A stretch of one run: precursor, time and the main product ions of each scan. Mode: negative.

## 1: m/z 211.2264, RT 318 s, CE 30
92.049	34
93.033	3
134.026	3
136.042	24
141.000	37
146.096	53
147.087	2
148.112	100
154.945	3
156.011	27
174.952	15

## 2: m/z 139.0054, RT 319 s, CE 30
96.958	100
106.035	4
139.006	24

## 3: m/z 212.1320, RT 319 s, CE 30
92.049	35
134.027	7
136.042	25
141.000	33
146.096	48
148.112	100
156.011	26

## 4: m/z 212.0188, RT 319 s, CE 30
92.049	34
134.026	5
136.042	21
141.000	33
146.096	50
148.112	100
156.011	23

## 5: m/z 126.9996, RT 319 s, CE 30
81.097	87
92.439	100

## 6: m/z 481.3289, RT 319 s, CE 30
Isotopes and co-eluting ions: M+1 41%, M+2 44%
324.462	55
331.957	54
353.090	56
391.234	100

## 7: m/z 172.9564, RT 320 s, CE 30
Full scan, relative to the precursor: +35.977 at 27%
154.946	100
172.956	20

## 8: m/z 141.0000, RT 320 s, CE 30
85.316	100
90.788	98
116.404	83

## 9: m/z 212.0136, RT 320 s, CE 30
92.049	33
136.042	21
141.000	31
146.096	43
148.112	100
156.011	22

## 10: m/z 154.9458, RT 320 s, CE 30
72.991	3
104.072	1
123.982	1
154.946	100

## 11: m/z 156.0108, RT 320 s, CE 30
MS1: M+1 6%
78.972	2
79.980	4
92.049	49
156.011	100

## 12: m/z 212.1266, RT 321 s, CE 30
92.049	29
136.042	22
141.000	31
146.096	49
148.112	100
156.011	24

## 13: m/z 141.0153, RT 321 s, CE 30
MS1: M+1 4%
113.652	83
127.582	100

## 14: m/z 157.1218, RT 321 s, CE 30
75.007	4
93.053	5
98.938	13
113.925	60
157.122	100

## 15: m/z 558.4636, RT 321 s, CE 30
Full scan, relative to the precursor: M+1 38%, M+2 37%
86.099	17
123.518	16
141.590	20
197.341	100
202.897	16
289.365	17

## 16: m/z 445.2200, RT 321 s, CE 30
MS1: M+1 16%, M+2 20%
74.106	10
138.047	11
203.035	14
234.892	11
313.256	45
331.269	100
415.309	20

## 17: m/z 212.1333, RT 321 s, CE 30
92.049	32
134.027	5
136.042	24
141.000	32
146.096	41
148.112	100
156.011	23

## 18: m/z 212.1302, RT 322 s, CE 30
92.049	29
134.027	5
136.042	22
141.000	33
146.096	50
148.112	100
156.011	21

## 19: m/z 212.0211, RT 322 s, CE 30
92.049	31
136.042	25
141.000	34
146.096	44
148.112	100
156.011	20

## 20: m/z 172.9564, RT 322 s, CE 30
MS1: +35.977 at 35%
76.968	2
154.946	100
172.956	20

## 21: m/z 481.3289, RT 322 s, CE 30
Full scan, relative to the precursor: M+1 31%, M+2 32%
127.039	74
147.876	89
202.225	100
231.909	84
382.713	83
458.158	94

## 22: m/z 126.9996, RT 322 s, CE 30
80.536	100
83.920	88
102.892	88

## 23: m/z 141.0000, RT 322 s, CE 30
112.236	100
118.577	95

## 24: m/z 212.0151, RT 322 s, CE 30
92.049	29
134.027	6
136.042	22
141.000	32
146.096	44
148.112	100
156.011	20
212.012	7

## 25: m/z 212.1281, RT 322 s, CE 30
92.049	33
134.027	6
136.042	25
141.000	32
146.096	52
148.112	100
156.011	22

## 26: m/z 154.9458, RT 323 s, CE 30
72.992	2
154.946	100

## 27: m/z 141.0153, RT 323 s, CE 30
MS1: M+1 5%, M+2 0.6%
71.174	83
89.369	100

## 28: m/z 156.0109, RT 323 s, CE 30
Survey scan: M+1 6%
78.972	2
79.979	4
92.049	48
123.898	1
156.011	100

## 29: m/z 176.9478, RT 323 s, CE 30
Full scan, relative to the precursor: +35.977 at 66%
76.968	2
94.979	7
156.941	100
158.938	9
176.948	17

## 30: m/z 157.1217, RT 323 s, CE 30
75.007	6
93.052	5
98.938	13
113.925	60
157.122	100

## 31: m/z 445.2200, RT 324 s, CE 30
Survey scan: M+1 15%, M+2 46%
140.966	9
173.944	15
191.055	23
304.214	42
313.255	40
331.266	100
379.790	11

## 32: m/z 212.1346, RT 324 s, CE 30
92.049	30
134.027	5
136.042	25
141.000	36
146.096	47
148.112	100
156.011	23
212.137	6

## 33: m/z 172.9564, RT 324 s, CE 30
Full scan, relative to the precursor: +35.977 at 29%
154.946	100
172.956	21

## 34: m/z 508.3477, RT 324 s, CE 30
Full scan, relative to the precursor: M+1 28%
201.200	100
206.661	65
281.948	67
358.891	75

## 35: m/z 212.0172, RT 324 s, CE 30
92.049	32
134.027	5
136.042	20
141.000	31
146.096	46
148.112	100
156.011	21

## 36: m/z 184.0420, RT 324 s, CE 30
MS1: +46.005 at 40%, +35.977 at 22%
76.968	5
101.013	2
103.998	2
166.031	11
184.042	100

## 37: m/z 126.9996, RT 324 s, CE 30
73.937	95
76.841	86
92.210	100

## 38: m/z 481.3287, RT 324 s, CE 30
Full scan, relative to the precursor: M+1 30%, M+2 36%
79.517	62
124.468	65
201.519	100
213.098	61
304.210	68
391.235	91

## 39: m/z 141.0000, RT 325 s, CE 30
70.404	75
81.312	75
92.829	67
130.784	100

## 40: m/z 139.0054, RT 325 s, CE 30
76.687	6
96.958	100
139.006	30

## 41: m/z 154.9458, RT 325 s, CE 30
72.991	5
146.071	1
154.946	100

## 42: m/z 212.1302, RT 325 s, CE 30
92.049	30
134.026	6
136.042	22
141.000	35
146.096	49
148.112	100
156.011	24

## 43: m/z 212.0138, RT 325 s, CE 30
92.049	32
134.026	5
136.042	24
141.000	33
146.096	47
148.112	100
156.011	25

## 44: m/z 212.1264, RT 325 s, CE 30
92.049	33
136.042	26
141.000	37
146.096	45
148.112	100
156.011	22

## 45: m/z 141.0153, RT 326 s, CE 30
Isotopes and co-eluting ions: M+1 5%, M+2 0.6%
73.831	100
74.879	87

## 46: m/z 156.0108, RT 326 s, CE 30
78.972	4
79.979	4
92.049	53
156.011	100

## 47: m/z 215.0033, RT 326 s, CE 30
92.049	2
93.052	5
138.038	3
142.996	4
143.999	3
147.099	16
149.115	25
154.946	100
172.956	19
196.994	11

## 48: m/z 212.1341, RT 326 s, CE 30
92.049	31
134.027	6
136.042	24
141.000	33
146.096	47
148.112	100
156.011	21

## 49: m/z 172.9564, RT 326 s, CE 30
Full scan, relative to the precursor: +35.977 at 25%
154.946	100
172.956	20

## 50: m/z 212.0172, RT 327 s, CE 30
92.049	31
134.027	5
136.042	26
141.000	36
146.096	48
148.112	100
156.011	23

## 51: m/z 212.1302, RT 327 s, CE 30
92.049	35
134.026	6
136.042	26
141.000	35
146.096	48
148.112	100
156.011	22

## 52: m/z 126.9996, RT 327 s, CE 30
98.867	99
115.744	100

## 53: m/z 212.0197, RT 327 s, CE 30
92.049	31
134.026	5
136.042	23
141.000	34
146.096	48
148.112	100
156.011	23

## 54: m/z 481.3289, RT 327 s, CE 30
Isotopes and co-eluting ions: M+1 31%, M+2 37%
83.049	100
203.039	68
294.940	44
391.234	87

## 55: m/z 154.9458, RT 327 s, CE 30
72.992	2
107.030	1
154.946	100

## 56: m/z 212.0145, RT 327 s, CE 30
92.049	33
134.027	6
136.042	21
141.000	33
146.096	46
148.111	100
156.011	21
212.011	5

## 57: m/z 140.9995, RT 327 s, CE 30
74.069	80
74.955	93
75.014	78
75.076	84
77.919	75
83.970	80
86.087	98
92.093	73
94.040	77
96.015	95
102.060	84
104.008	84
107.855	74
109.037	97
109.944	83
125.055	87
129.918	100
134.041	81
136.059	91

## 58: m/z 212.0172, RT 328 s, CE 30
92.049	29
134.026	8
136.042	24
141.000	35
146.096	50
148.112	100
156.011	23

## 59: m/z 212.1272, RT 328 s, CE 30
92.049	32
134.026	6
136.042	23
141.000	33
146.096	46
148.112	100
156.011	22

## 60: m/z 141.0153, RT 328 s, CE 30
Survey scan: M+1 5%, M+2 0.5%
72.946	86
78.066	90
79.070	79
79.871	68
79.889	74
99.139	71
99.975	87
100.061	78
102.024	81
108.028	84
124.962	100
130.973	76
141.019	91

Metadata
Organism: Homo sapiens
Instrument: Thermo Q Exactive Plus Orbitrap
Study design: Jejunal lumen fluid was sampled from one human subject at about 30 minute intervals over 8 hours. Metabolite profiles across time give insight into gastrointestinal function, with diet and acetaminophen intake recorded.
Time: time point 17
Material: jejunum lumen supernatant
Method: CSH, negative mode
This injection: factor: Time point 17
Dataset: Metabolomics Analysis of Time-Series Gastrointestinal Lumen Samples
